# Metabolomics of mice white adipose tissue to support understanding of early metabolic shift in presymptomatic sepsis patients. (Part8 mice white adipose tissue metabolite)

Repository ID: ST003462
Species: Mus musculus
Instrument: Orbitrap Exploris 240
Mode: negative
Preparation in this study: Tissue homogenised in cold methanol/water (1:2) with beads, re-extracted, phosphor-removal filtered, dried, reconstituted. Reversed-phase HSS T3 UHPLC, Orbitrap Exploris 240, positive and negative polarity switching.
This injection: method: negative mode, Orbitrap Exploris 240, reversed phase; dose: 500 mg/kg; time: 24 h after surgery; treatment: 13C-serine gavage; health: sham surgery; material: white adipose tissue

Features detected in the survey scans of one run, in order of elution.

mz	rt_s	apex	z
347.832	3	1.2e5	-
219.952	3	9.0e4	-
169.925	4	1.5e5	-
108.989	4	5.8e4	-
102.934	5	9.9e4	-
131.951	5	7.3e4	-
232.931	6	7.4e4	-
316.870	6	4.0e4	-
338.859	7	1.2e5	-
349.868	7	7.9e4	-
554.720	7	7.0e4	1
337.861	7	6.6e4	-
189.932	7	5.8e4	-
292.869	7	3.2e4	-
494.790	7	1.3e5	1
339.838	7	3.4e4	-
511.793	8	1.8e5	-
308.864	8	1.5e5	-
482.790	8	8.8e4	-
362.875	8	8.1e4	-
408.789	8	4.9e4	-
500.785	8	4.1e4	-
533.774	8	3.9e4	-
280.869	8	3.9e4	-
484.789	9	6.3e4	-
654.720	9	5.2e4	-
509.798	9	4.1e4	-
316.801	9	3.8e4	-
209.927	9	3.4e4	-
465.787	9	1.6e5	1
611.717	9	7.0e4	1
646.686	9	3.8e4	-
344.829	9	3.4e4	-
182.897	10	1.2e5	-
150.983	10	1.1e5	-
172.868	10	1.1e5	-
262.858	10	7.4e4	-
184.957	10	6.7e4	-
252.830	10	4.7e4	-
328.894	10	3.5e4	-
142.897	10	3.3e4	-
155.897	10	3.2e4	-
330.887	11	6.9e4	-
298.835	11	6.5e4	-
264.874	11	3.3e4	-
453.787	12	9.3e4	-
498.785	12	6.4e4	-
126.881	13	1.3e5	-
100.905	13	1.1e5	-
138.907	13	8.1e4	-
159.887	13	7.5e4	-
198.803	13	4.0e4	-
149.887	13	3.3e4	-
320.860	13	3.2e4	-
212.882	14	4.1e4	-
476.819	14	3.2e4	-
199.936	14	6.3e4	-
270.866	14	3.7e4	-
123.911	14	3.2e4	-
159.869	15	1.4e5	-
210.884	15	6.3e4	-
255.770	15	5.7e4	-
234.761	16	1.8e5	-
230.766	16	1.4e5	-
138.860	16	8.3e4	-
178.880	16	7.5e4	-
416.797	16	6.7e4	-
236.759	16	6.5e4	-
263.866	16	4.9e4	-
257.768	16	3.6e4	-
342.871	16	3.4e4	-
253.773	16	3.4e4	-
562.728	16	3.3e4	-
215.926	16	4.3e4	-
180.879	16	4.2e4	-
342.833	16	3.1e4	-
178.815	16	3.1e4	-
178.982	17	4.2e4	-
492.794	18	3.3e4	-
172.938	19	4.5e4	-
383.851	19	3.2e4	-
200.933	20	8.0e4	-
168.946	20	3.9e4	-
459.799	20	3.4e4	-
154.947	21	1.5e5	-
196.941	21	1.1e5	-
169.945	23	3.8e4	-
133.907	24	1.1e5	-
424.805	25	3.1e4	-
344.866	26	1.9e5	-
334.838	26	1.0e5	-
197.940	26	1.0e5	-
142.947	27	5.2e4	-
208.934	27	3.1e4	-
461.795	28	1.3e5	1
346.865	28	6.3e4	-
133.907	29	1.2e5	-
188.908	29	3.4e4	-
315.864	30	1.1e5	-
169.907	31	7.8e4	-
543.803	32	3.5e4	-
153.913	33	1.8e5	-
155.910	33	6.8e4	-
171.879	34	4.8e4	-
336.835	36	4.4e4	-
464.796	37	3.4e4	-
91.912	37	1.0e5	-
191.867	40	3.5e4	-
418.796	40	3.2e4	-
189.871	41	1.7e5	-
133.907	41	1.3e5	-
252.916	41	8.7e4	-
242.887	41	6.9e4	-
216.870	41	4.0e4	-
173.876	41	3.2e4	-
144.923	42	1.8e5	-
173.926	42	1.7e5	-
119.908	42	1.5e5	-
85.947	42	1.2e5	-
197.808	42	8.7e4	-
195.811	42	8.5e4	-
228.846	42	8.4e4	-
101.934	42	7.0e4	-
163.897	42	5.9e4	-
130.936	42	5.7e4	-
115.921	42	5.6e4	-
199.805	42	4.8e4	-
157.863	42	4.6e4	-
99.926	42	4.2e4	-
195.907	42	4.0e4	-
455.759	42	3.2e4	-
463.794	47	1.2e5	-
119.908	47	1.1e5	-
85.947	47	1.0e5	-
141.912	47	5.4e4	-
101.934	47	5.2e4	-
261.851	47	3.1e4	-
129.867	48	1.7e5	-
213.873	48	1.2e5	-
143.884	48	1.1e5	-
352.853	48	8.7e4	-
102.934	48	8.6e4	-
165.844	48	8.5e4	-
265.890	48	7.1e4	-
210.879	48	5.7e4	-
150.876	48	3.4e4	-
177.845	49	3.5e4	-
223.902	51	1.4e5	-
148.879	51	9.3e4	-
255.822	51	5.6e4	-
283.856	51	4.5e4	-
230.843	51	4.1e4	-
123.902	51	1.8e5	-
238.875	51	1.2e5	-
293.885	51	8.0e4	-
145.881	51	7.5e4	-
126.874	51	4.4e4	-
203.844	51	3.2e4	-
285.853	51	3.1e4	-
123.878	52	1.1e5	-
240.872	52	4.5e4	-
179.842	52	3.9e4	-
233.931	54	1.7e5	-
275.919	54	7.8e4	-
219.845	55	1.8e5	-
308.865	55	5.1e4	-
141.868	55	4.1e4	-
160.842	56	1.9e5	-
170.871	56	1.4e5	-
326.830	56	1.0e5	-
128.878	56	8.8e4	-
187.861	56	7.0e4	-
164.836	56	6.6e4	-
197.890	56	6.0e4	-
153.900	56	4.9e4	-
183.848	56	4.1e4	-
207.919	56	3.4e4	-
257.819	56	5.5e4	-
116.928	57	1.6e5	-
496.790	57	4.9e4	-
267.848	57	3.3e4	-
231.871	58	9.2e4	-
210.885	58	5.0e4	-
328.828	58	4.8e4	-
482.790	58	4.2e4	-
189.858	58	4.0e4	-
221.842	58	1.2e5	-
246.965	58	4.2e4	-
455.787	58	4.0e4	-
138.860	58	3.5e4	-
216.871	59	3.2e4	-
248.904	60	9.1e4	-
437.813	60	3.9e4	-
220.909	61	8.3e4	-
92.920	61	4.0e4	-
421.841	61	3.7e4	-
405.864	61	3.4e4	-
342.825	61	3.2e4	-
332.797	61	3.1e4	-
402.917	61	1.8e5	1
